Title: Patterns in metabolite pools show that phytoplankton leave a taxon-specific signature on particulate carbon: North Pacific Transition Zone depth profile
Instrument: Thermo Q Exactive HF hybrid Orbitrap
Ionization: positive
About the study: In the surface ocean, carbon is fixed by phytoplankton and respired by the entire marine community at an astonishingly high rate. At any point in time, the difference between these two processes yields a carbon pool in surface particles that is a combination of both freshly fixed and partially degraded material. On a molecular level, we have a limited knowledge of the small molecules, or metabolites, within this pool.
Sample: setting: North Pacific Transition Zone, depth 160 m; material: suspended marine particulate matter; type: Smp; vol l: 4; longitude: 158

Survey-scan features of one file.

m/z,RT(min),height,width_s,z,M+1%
328.624,2.45,1.2e5,183,2,48
211.300,2.45,4.1e4,18,-,-
136.062,2.45,4.0e4,23,-,-
212.895,2.45,3.8e4,18,-,-
467.134,2.47,6.6e4,40,-,-
485.132,2.47,3.9e4,13,-,-
212.033,2.47,3.9e4,23,-,-
226.144,2.47,3.8e4,6,-,-
89.035,2.47,3.5e4,7,-,-
130.134,2.48,4.3e4,179,-,-
244.154,2.50,1.5e5,8,-,-
71.061,2.50,4.9e4,179,-,-
193.002,2.50,4.7e4,36,-,-
243.593,2.50,3.9e4,37,-,-
199.181,2.51,4.2e4,60,-,-
336.326,2.51,3.9e4,6,-,-
89.071,2.54,1.4e5,25,-,-
199.144,2.54,6.5e4,29,-,-
183.161,2.54,3.6e4,19,-,-
95.024,2.56,2.0e5,637,-,-
405.200,2.56,9.7e4,165,-,-
115.123,2.57,1.1e5,97,-,-
117.102,2.57,3.9e4,25,-,-
177.102,2.57,3.6e4,6,-,-
256.263,2.57,3.4e4,60,-,-
116.118,2.59,1.5e5,233,-,-
295.117,2.59,8.1e4,181,-,-
152.118,2.59,4.2e4,56,-,-
148.039,2.59,3.8e4,18,-,-
131.162,2.60,3.4e4,26,-,-
166.046,2.62,1.0e5,36,-,-
151.091,2.62,6.1e4,12,-,-
106.053,2.62,4.0e4,12,-,-
283.174,2.63,3.6e4,22,-,-
162.091,2.66,4.8e4,31,-,-
280.154,2.66,3.6e4,7,-,-
123.055,2.68,2.3e5,13,-,-
73.077,2.69,1.1e5,6,-,-
94.547,2.69,6.7e4,16,-,-
115.087,2.69,5.0e4,26,-,-
93.045,2.69,4.2e4,20,-,-
357.098,2.71,6.2e4,197,-,-
208.108,2.71,3.6e4,15,-,-
244.119,2.72,4.6e4,200,-,-
192.062,2.72,3.7e4,8,-,-
435.167,2.74,3.5e4,8,-,-
126.077,2.75,7.3e4,5,-,-
149.060,2.77,3.7e4,48,-,-
119.086,2.78,1.0e5,6,-,-
328.202,2.78,4.2e4,16,-,-
339.621,2.78,4.0e4,6,-,-
152.118,2.80,4.3e4,36,-,-
274.274,2.80,3.9e4,46,-,-
210.076,2.80,3.5e4,24,-,-
97.040,2.81,2.2e5,13,-,-
130.967,2.81,1.3e5,66,-,-
250.051,2.81,1.3e5,297,-,-
251.984,2.81,4.3e4,50,-,-
181.134,2.81,4.1e4,46,-,-
191.129,2.81,3.5e4,33,-,-
142.123,2.83,4.4e4,182,-,-
122.547,2.83,4.3e4,56,-,-
218.129,2.83,3.9e4,71,-,-
279.159,2.86,5.1e4,75,-,-
311.020,2.86,4.1e4,34,-,-
406.222,2.88,3.9e4,48,-,-
119.086,2.92,8.9e4,15,-,-
240.171,2.92,4.8e4,31,-,-
399.394,2.92,3.5e4,10,-,-
353.352,2.94,3.8e4,24,-,-
117.102,2.94,3.6e4,13,-,-
203.129,2.95,3.7e4,32,-,-
279.019,2.95,3.5e4,13,-,-
329.622,2.95,3.4e4,8,-,-
131.162,2.97,4.0e4,51,-,-
284.197,2.97,3.9e4,5,-,-
131.082,2.98,1.5e5,18,-,-
148.097,2.98,7.2e4,38,-,-
93.045,2.98,3.5e4,13,-,-
315.191,3.00,5.1e4,26,-,-
135.097,3.00,5.0e4,35,-,-
314.186,3.01,9.3e4,27,-,-
197.122,3.01,5.0e4,23,-,-
164.093,3.01,4.1e4,23,-,-
401.248,3.03,1.3e5,297,-,-
100.051,3.03,3.7e4,41,-,-
186.113,3.03,3.4e4,9,-,-
382.201,3.07,4.1e4,5,-,-
166.061,3.07,3.7e4,12,-,-
165.077,3.07,3.6e4,19,-,-
225.123,3.09,3.7e4,122,-,-
192.096,3.10,4.4e4,35,-,-
284.295,3.13,4.2e4,29,-,-
187.097,3.13,3.8e4,69,-,-
384.221,3.15,1.1e5,264,-,-
259.255,3.15,3.5e4,23,-,-
127.064,3.16,4.3e4,10,-,-
422.184,3.18,4.1e4,19,-,-
142.052,3.18,3.5e4,11,-,-
365.207,3.19,1.8e5,360,-,-
165.139,3.19,3.8e4,26,-,-
244.263,3.21,4.4e4,159,-,-
283.165,3.21,4.0e4,169,-,-
187.004,3.22,6.9e4,52,-,-
326.925,3.22,4.1e4,22,-,-
299.160,3.22,3.7e4,30,-,-
356.938,3.24,4.8e4,69,-,-
220.133,3.24,3.6e4,35,-,-
104.107,3.24,3.5e4,7,-,-
119.086,3.27,5.6e4,16,-,-
132.965,3.27,5.2e4,69,-,-
160.087,3.27,3.5e4,11,-,-
539.711,3.27,3.4e4,12,-,-
241.155,3.28,2.3e5,439,1,12
150.112,3.28,2.0e5,14,-,-
657.255,3.28,5.3e4,119,-,-
240.171,3.28,4.6e4,133,-,-
243.134,3.28,3.5e4,25,-,-
550.708,3.30,6.6e4,67,-,-
339.621,3.30,4.8e4,15,-,-
174.103,3.30,3.7e4,141,-,-
191.129,3.32,3.5e4,45,-,-
105.954,3.35,1.1e5,64,-,-
145.979,3.35,9.0e4,194,-,-
126.055,3.35,3.6e4,6,-,-
219.899,3.36,1.4e5,47,-,-
213.094,3.36,1.2e5,5,-,-
167.007,3.36,9.4e4,65,-,-
126.078,3.36,9.1e4,57,-,-
234.912,3.36,6.1e4,55,-,-
339.920,3.36,5.6e4,72,-,-
236.910,3.36,5.2e4,15,-,-
147.977,3.36,4.5e4,55,-,-
158.081,3.36,4.2e4,218,-,-
172.097,3.36,3.8e4,105,-,-
169.108,3.36,3.6e4,42,-,-
283.819,3.36,3.5e4,12,-,-
165.008,3.38,2.1e5,61,-,-
192.888,3.38,1.9e5,45,-,-
456.884,3.38,8.6e4,20,-,-
458.883,3.38,7.2e4,21,-,-
446.865,3.38,6.1e4,20,-,-
373.962,3.38,5.3e4,70,-,-
415.776,3.38,5.0e4,10,-,-
189.002,3.38,3.8e4,34,-,-
117.102,3.38,3.8e4,6,-,-
279.889,3.39,1.6e5,68,-,-
194.886,3.39,1.5e5,56,-,-
221.897,3.39,1.3e5,53,-,-
281.888,3.39,5.9e4,68,-,-
411.780,3.39,4.8e4,9,-,-
165.139,3.39,3.7e4,7,-,-
275.937,3.39,3.7e4,30,-,-
422.184,3.39,3.4e4,6,-,-
444.867,3.41,2.3e5,56,-,-
277.890,3.41,1.4e5,66,-,-
414.989,3.41,9.7e4,66,-,-
413.778,3.41,9.0e4,12,-,-
315.043,3.41,5.4e4,42,-,-
368.822,3.41,5.3e4,15,-,-
155.118,3.41,4.7e4,155,-,-
106.053,3.41,3.6e4,26,-,-
314.908,3.41,3.5e4,23,-,-
103.956,3.42,2.1e5,191,-,-
328.842,3.42,7.1e4,12,-,-
366.210,3.42,4.8e4,108,-,-
196.885,3.42,4.1e4,13,-,-
400.973,3.42,3.9e4,37,-,-
318.170,3.42,3.8e4,49,-,-
416.987,3.45,4.3e4,59,-,-
259.255,3.45,4.0e4,104,-,-
152.071,3.47,3.9e4,73,-,-
212.033,3.47,3.6e4,59,-,-
115.557,3.48,4.5e4,65,-,-
271.137,3.50,4.2e4,16,-,-
262.144,3.51,4.3e4,77,-,-
107.049,3.51,3.5e4,19,-,-
243.134,3.56,3.7e4,9,-,-
339.621,3.56,3.5e4,4,-,-
195.123,3.57,5.7e4,56,-,-
280.263,3.60,1.0e5,383,-,-
173.100,3.60,9.4e4,13,-,-
252.109,3.62,1.3e5,18,-,-
116.071,3.62,1.3e5,25,-,-
136.062,3.62,5.5e4,31,-,-
63.058,3.62,4.7e4,277,-,-
269.035,3.62,3.7e4,6,-,-
183.113,3.62,3.5e4,44,-,-
97.065,3.62,3.4e4,84,-,-
174.106,3.63,3.7e4,8,-,-
110.080,3.63,3.7e4,21,-,-
125.079,3.70,2.2e5,6,-,-
170.078,3.70,7.1e4,6,-,-
97.084,3.71,1.5e5,6,-,-
189.095,3.71,7.1e4,6,-,-
134.081,3.71,4.5e4,17,-,-
172.081,3.71,3.9e4,4,-,-
152.067,3.73,3.9e4,5,-,-
551.209,3.73,3.4e4,20,-,-
126.086,3.74,4.5e4,158,-,-
